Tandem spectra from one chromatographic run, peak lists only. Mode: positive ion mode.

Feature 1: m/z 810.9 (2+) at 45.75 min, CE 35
mz, Abundance
439.3, 31
538.5, 47
665.9, 149
666.7, 128
679.8, 450
680.5, 551
681.4, 69
722.4, 145
723.1, 153
727.8, 65
728.6, 51
736.4, 999
737.1, 547
738.0, 67
788.1, 265
789.1, 46
792.8, 40
793.7, 94
994.6, 74
1065.6, 102
1066.6, 89
1067.5, 35
1164.6, 273
1165.6, 135
1166.6, 42
1221.6, 108
1222.6, 102
1223.7, 37

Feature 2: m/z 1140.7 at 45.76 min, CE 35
mz, Abundance
1010.6, 45
1011.7, 35
1053.8, 34
1081.6, 999
1082.7, 570
1083.7, 185
1084.7, 51
1111.7, 32
1121.7, 450
1122.7, 202
1123.7, 107
1124.8, 29

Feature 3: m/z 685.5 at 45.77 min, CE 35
mz, Abundance
227.2, 27
257.6, 36
261.2, 25
317.3, 212
471.4, 43
489.5, 315
507.2, 28
573.5, 999
574.5, 52
633.3, 41

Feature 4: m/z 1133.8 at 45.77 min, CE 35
mz, Abundance
665.5, 23
1084.0, 22
1101.5, 999
1102.5, 514

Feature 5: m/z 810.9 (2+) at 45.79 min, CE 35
mz, Abundance
308.3, 40
439.1, 21
657.8, 32
666.2, 176
667.1, 38
680.1, 515
681.0, 111
722.7, 164
723.5, 33
727.6, 69
728.5, 29
736.6, 999
737.6, 197
788.2, 176
789.2, 31
793.3, 47
794.2, 53
994.7, 45
995.7, 27
1065.5, 73
1066.5, 39
1136.8, 22
1164.5, 179
1165.6, 116
1166.6, 26
1221.6, 93
1222.7, 53

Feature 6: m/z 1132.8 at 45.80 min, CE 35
mz, Abundance
665.5, 28
1043.5, 26
1101.5, 999
1102.4, 21

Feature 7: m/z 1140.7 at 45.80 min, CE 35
mz, Abundance
1010.6, 55
1011.5, 28
1053.7, 31
1054.7, 22
1081.6, 999
1082.7, 530
1083.7, 192
1084.8, 66
1111.7, 31
1121.7, 377
1122.6, 245
1123.7, 107
1124.7, 31

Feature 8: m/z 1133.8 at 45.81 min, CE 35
mz, Abundance
665.5, 21
1043.4, 30
1101.5, 999
1102.5, 493

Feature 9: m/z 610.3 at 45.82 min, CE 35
mz, Abundance
174.2, 23
195.2, 157
224.3, 33
236.1, 96
336.2, 23
365.2, 158
366.3, 62
368.4, 82
369.3, 22
380.3, 35
381.4, 20
395.3, 30
396.6, 110
397.3, 839
398.3, 260
399.3, 54
434.3, 21
436.1, 161
448.3, 999
449.2, 237
450.2, 49
577.3, 253
578.4, 93
591.3, 26
592.3, 29

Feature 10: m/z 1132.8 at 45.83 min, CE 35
mz, Abundance
665.5, 34
1043.3, 23
1101.4, 999
1102.5, 35

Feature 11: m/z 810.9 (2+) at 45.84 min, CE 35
mz, Abundance
308.3, 33
364.3, 22
666.1, 164
667.0, 25
672.0, 20
679.8, 353
680.5, 265
681.1, 96
722.4, 94
723.1, 61
727.6, 50
736.6, 999
737.5, 180
780.5, 24
788.2, 132
788.9, 69
793.3, 83
794.1, 26
994.5, 42
1065.5, 90
1066.4, 41
1164.5, 180
1165.6, 121
1166.7, 28
1221.7, 69
1222.6, 66
1223.6, 30

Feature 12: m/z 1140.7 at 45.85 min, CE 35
mz, Abundance
879.5, 26
1010.7, 44
1011.7, 22
1053.6, 46
1054.7, 40
1081.7, 999
1082.7, 529
1083.7, 202
1084.7, 72
1121.7, 354
1122.7, 264
1123.7, 112
1124.6, 30

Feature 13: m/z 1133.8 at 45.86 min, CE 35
mz, Abundance
665.4, 34
1043.3, 20
1101.5, 999
1102.5, 489

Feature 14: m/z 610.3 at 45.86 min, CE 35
mz, Abundance
174.2, 24
195.1, 128
224.3, 30
236.2, 69
336.3, 23
348.3, 23
365.2, 114
366.2, 49
368.3, 99
369.4, 25
381.4, 21
395.4, 44
396.5, 89
397.3, 929
398.3, 233
399.4, 41
404.2, 23
434.3, 32
436.3, 123
448.3, 999
449.3, 239
450.3, 33
577.3, 250
578.3, 81

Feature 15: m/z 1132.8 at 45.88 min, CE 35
mz, Abundance
1043.6, 51
1083.6, 26
1101.4, 999
1102.5, 43

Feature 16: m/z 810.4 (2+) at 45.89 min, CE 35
mz, Abundance
308.2, 35
538.3, 29
658.6, 22
665.5, 26
666.2, 121
667.3, 39
671.2, 43
680.1, 629
681.1, 128
722.7, 110
723.5, 29
727.6, 66
736.6, 999
737.6, 198
788.1, 160
789.0, 25
792.8, 30
793.6, 99
794.7, 27
994.5, 43
995.6, 28
1065.5, 93
1066.6, 61
1164.6, 187
1165.6, 128
1166.7, 48
1221.6, 104
1222.7, 76

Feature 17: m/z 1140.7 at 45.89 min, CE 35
mz, Abundance
1010.6, 57
1011.7, 45
1053.6, 32
1081.7, 999
1082.6, 613
1083.7, 223
1084.7, 77
1111.6, 23
1121.7, 412
1122.7, 245
1123.6, 91

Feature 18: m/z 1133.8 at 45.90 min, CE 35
mz, Abundance
665.2, 30
1043.4, 35
1101.5, 999
1102.5, 478

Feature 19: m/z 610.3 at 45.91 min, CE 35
mz, Abundance
174.0, 25
195.2, 153
224.2, 26
236.2, 74
348.4, 22
365.2, 128
366.3, 42
368.3, 106
369.3, 24
380.4, 29
395.5, 41
397.2, 999
398.4, 215
399.4, 36
434.4, 23
436.2, 139
437.2, 30
448.3, 894
449.3, 205
450.3, 34
577.4, 210
578.4, 77
591.3, 43
592.3, 34
593.3, 21

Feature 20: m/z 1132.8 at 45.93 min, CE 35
mz, Abundance
665.3, 44
892.4, 28
1043.3, 55
1101.4, 999
1102.5, 48

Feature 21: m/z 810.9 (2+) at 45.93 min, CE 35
mz, Abundance
538.4, 51
665.9, 221
666.6, 178
679.9, 590
680.6, 631
681.5, 72
722.6, 243
723.5, 64
727.5, 42
728.2, 69
736.4, 999
737.1, 848
738.0, 86
788.2, 276
789.2, 85
792.6, 73
793.6, 178
794.6, 43
994.6, 52
1065.6, 130
1066.6, 102
1067.7, 60
1164.6, 375
1165.6, 170
1166.5, 55
1221.8, 134
1222.7, 104
1223.8, 56

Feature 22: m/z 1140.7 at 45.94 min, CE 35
mz, Abundance
1010.8, 35
1053.6, 24
1081.6, 999
1082.7, 548
1083.7, 195
1084.8, 69
1112.9, 26
1121.7, 402
1122.6, 226
1123.7, 92
1124.7, 32

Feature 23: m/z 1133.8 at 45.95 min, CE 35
mz, Abundance
1044.5, 20
1101.5, 999
1102.5, 499

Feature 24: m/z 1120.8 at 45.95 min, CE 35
mz, Abundance
570.6, 39
571.6, 20
647.4, 34
648.4, 32
665.4, 238
666.5, 460
722.4, 21
810.7, 45
860.3, 38
879.9, 27
892.5, 110
893.5, 184
971.8, 23
1008.8, 21
1012.2, 28
1043.8, 101
1044.6, 282
1084.7, 289
1085.5, 40
1087.4, 88
1088.6, 78
1093.7, 50
1094.7, 25
1101.5, 177
1102.5, 999
1104.0, 36

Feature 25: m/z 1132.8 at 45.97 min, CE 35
mz, Abundance
665.3, 29
1043.3, 36
1101.5, 999
1102.6, 52

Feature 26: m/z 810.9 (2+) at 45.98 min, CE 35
mz, Abundance
439.3, 32
666.1, 258
667.0, 36
680.1, 892
680.9, 159
681.6, 36
722.6, 181
723.6, 59
727.8, 69
728.5, 63
735.8, 59
736.4, 954
737.1, 999
787.9, 138
788.5, 70
789.2, 34
793.0, 89
793.8, 138
994.5, 60
995.4, 38
1065.6, 164
1066.5, 80
1136.6, 48
1164.6, 303
1165.6, 205
1166.6, 66
1221.6, 153
1222.7, 97

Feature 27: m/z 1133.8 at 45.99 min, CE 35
mz, Abundance
665.4, 21
1043.6, 30
1101.5, 999
1102.6, 461

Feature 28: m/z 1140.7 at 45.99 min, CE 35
mz, Abundance
1010.6, 40
1011.5, 32
1053.5, 36
1054.5, 26
1081.6, 999
1082.6, 547
1083.7, 219
1084.8, 65
1111.7, 21
1121.7, 315
1122.7, 211
1123.8, 72
1124.8, 35

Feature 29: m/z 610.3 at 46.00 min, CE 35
mz, Abundance
174.1, 30
192.2, 20
195.1, 157
224.2, 32
236.3, 88
365.3, 131
366.3, 46
368.2, 118
369.3, 22
395.3, 47
397.2, 967
398.3, 230
399.4, 45
413.4, 23
434.2, 24
436.2, 140
437.2, 32
448.3, 999
449.3, 198
450.3, 44
577.4, 241
578.4, 64
591.6, 28
592.4, 25
593.3, 25

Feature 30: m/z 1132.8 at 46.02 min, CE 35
mz, Abundance
1043.5, 31
1101.5, 999
1102.6, 26

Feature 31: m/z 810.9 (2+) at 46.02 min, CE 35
mz, Abundance
421.4, 30
538.3, 32
666.1, 384
667.1, 35
680.1, 999
681.1, 176
722.5, 133
723.3, 107
727.6, 49
728.5, 31
736.4, 819
737.1, 951
738.1, 75
788.2, 253
788.9, 58
792.8, 90
793.5, 97
794.3, 39
994.5, 61
995.5, 45
1065.6, 171
1066.6, 65
1164.6, 268
1165.6, 168
1166.8, 44
1221.6, 179
1222.6, 82
1223.6, 35

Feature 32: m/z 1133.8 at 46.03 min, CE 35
mz, Abundance
1043.5, 27
1101.5, 999
1102.5, 474

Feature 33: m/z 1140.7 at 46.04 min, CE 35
mz, Abundance
914.6, 21
1010.6, 26
1011.7, 40
1053.7, 41
1054.6, 28
1081.6, 999
1082.7, 495
1083.7, 176
1084.6, 49
1111.7, 33
1121.6, 298
1122.7, 195
1123.7, 87
1124.7, 22

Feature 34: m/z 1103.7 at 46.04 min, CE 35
mz, Abundance
339.1, 67
485.4, 111
486.3, 92
487.4, 37
504.2, 51
514.4, 39
536.3, 58
607.3, 122
608.5, 44
632.3, 65
633.3, 39
647.4, 226
648.3, 62
665.4, 999
666.3, 385
667.3, 112
745.3, 70
834.3, 36
891.4, 50
892.5, 165
893.4, 51
988.5, 43
1043.4, 254
1044.5, 204
1045.5, 61
1083.6, 229
1084.7, 164
1085.7, 58

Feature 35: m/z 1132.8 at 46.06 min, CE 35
mz, Abundance
1043.5, 43
1083.6, 23
1101.5, 999
1102.4, 35

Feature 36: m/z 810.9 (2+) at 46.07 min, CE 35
mz, Abundance
308.2, 22
421.3, 21
439.3, 20
665.9, 98
666.6, 73
679.2, 23
680.1, 508
681.1, 137
722.7, 168
723.6, 39
727.6, 73
736.7, 999
737.7, 140
788.2, 148
789.1, 28
793.2, 72
794.3, 22
994.5, 29
1065.6, 61
1066.6, 31
1136.7, 20
1164.7, 170
1165.6, 85
1166.8, 46
1221.6, 85
1222.6, 71
1223.7, 20

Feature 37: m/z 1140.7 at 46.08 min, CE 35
mz, Abundance
1010.5, 27
1011.6, 26
1053.6, 39
1054.8, 23
1081.6, 999
1082.6, 545
1083.6, 180
1084.6, 72
1121.7, 401
1122.7, 248
1123.7, 83
1124.8, 35

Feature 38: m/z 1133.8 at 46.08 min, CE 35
mz, Abundance
665.5, 21
1043.5, 21
1044.5, 24
1101.5, 999
1102.5, 472

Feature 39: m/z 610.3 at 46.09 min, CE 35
mz, Abundance
174.2, 22
192.2, 27
195.1, 181
224.2, 32
236.2, 73
365.3, 117
366.3, 40
368.3, 118
380.3, 28
395.3, 31
396.5, 81
397.3, 954
398.3, 229
399.2, 25
434.2, 28
436.3, 150
437.3, 27
448.3, 999
449.3, 260
450.3, 38
577.3, 248
578.3, 72
579.4, 24
591.4, 29
592.3, 30
593.3, 31

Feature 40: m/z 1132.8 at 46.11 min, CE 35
mz, Abundance
665.3, 25
1043.3, 38
1083.5, 26
1101.5, 999
1102.5, 48

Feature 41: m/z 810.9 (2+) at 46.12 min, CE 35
mz, Abundance
308.3, 33
456.4, 25
538.3, 23
657.5, 28
666.2, 178
667.0, 30
671.3, 22
680.1, 474
681.1, 130
722.7, 158
727.7, 57
728.5, 39
736.7, 999
737.4, 144
738.1, 61
787.9, 81
788.6, 98
789.6, 21
793.2, 72
794.1, 37
994.5, 38
1065.6, 82
1066.7, 43
1164.6, 163
1165.7, 112
1166.6, 29
1221.7, 70
1222.7, 45

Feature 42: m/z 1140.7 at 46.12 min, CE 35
mz, Abundance
914.5, 25
1010.5, 30
1011.7, 36
1053.7, 29
1054.8, 21
1081.7, 999
1082.7, 603
1083.6, 250
1084.7, 89
1111.7, 27
1112.8, 22
1113.9, 23
1121.0, 36
1121.7, 396
1122.7, 238
1123.7, 86
1124.5, 31

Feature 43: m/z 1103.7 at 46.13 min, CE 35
mz, Abundance
339.4, 55
485.4, 135
486.3, 80
487.2, 34
504.4, 41
537.4, 30
598.5, 29
607.4, 78
632.4, 63
647.4, 189
648.4, 77
649.4, 36
665.3, 999
666.3, 316
667.4, 60
746.3, 30
834.3, 55
859.4, 38
874.4, 36
891.5, 45
892.4, 115
893.4, 75
1043.4, 290
1044.5, 178
1045.6, 61
1083.6, 182
1084.7, 97
1085.7, 62

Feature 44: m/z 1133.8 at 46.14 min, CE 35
mz, Abundance
1043.2, 31
1101.4, 999
1102.6, 455

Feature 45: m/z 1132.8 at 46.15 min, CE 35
mz, Abundance
665.3, 30
1043.4, 37
1101.4, 999
1102.4, 30

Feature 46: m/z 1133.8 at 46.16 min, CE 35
mz, Abundance
1043.4, 27
1044.3, 22
1101.5, 999
1102.6, 484

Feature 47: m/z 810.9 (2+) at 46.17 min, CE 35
mz, Abundance
308.2, 34
538.3, 47
666.1, 214
667.0, 61
680.0, 837
681.1, 223
722.3, 86
723.1, 120
727.6, 85
728.4, 69
736.4, 999
737.1, 904
738.0, 66
788.1, 231
789.1, 109
792.8, 42
793.6, 88
994.5, 53
995.5, 35
1065.6, 118
1066.5, 76
1067.6, 32
1164.7, 287
1165.7, 174
1166.6, 37
1221.7, 121
1222.6, 111
1223.8, 46

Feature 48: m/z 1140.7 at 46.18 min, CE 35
mz, Abundance
1010.6, 48
1011.6, 20
1053.7, 26
1054.6, 23
1081.7, 999
1082.7, 573
1083.7, 222
1084.7, 69
1111.8, 32
1121.7, 362
1122.7, 211
1123.7, 106
1124.8, 32

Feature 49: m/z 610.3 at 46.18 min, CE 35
mz, Abundance
174.3, 33
195.1, 160
224.1, 28
236.2, 81
336.3, 25
365.1, 147
366.3, 47
368.2, 115
369.3, 25
381.4, 29
395.4, 27
397.2, 999
398.3, 253
399.3, 41
434.3, 29
436.2, 155
437.3, 31
448.3, 940
449.3, 215
450.3, 33
577.4, 205
578.3, 87
579.6, 23
592.3, 27

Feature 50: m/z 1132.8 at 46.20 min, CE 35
mz, Abundance
665.5, 38
1043.5, 44
1101.4, 999
1102.6, 34

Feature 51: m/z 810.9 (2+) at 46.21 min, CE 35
mz, Abundance
308.2, 35
421.4, 24
456.3, 27
609.4, 32
665.9, 100
666.5, 104
680.1, 596
681.2, 108
722.6, 126
723.4, 63
727.7, 117
728.6, 35
736.6, 999
737.5, 176
738.1, 45
788.1, 197
789.0, 28
792.7, 23
793.6, 88
794.7, 22
994.5, 58
1065.6, 86
1066.6, 54
1164.6, 209
1165.7, 130
1166.6, 51
1221.6, 95
1222.6, 57

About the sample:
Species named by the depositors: Glycine max
Mass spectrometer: LTQ-FT (Thermo Fisher Scientific)
Run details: tissue: green seed; organism: Glycine max; cultivar: Koitozairai
Dataset: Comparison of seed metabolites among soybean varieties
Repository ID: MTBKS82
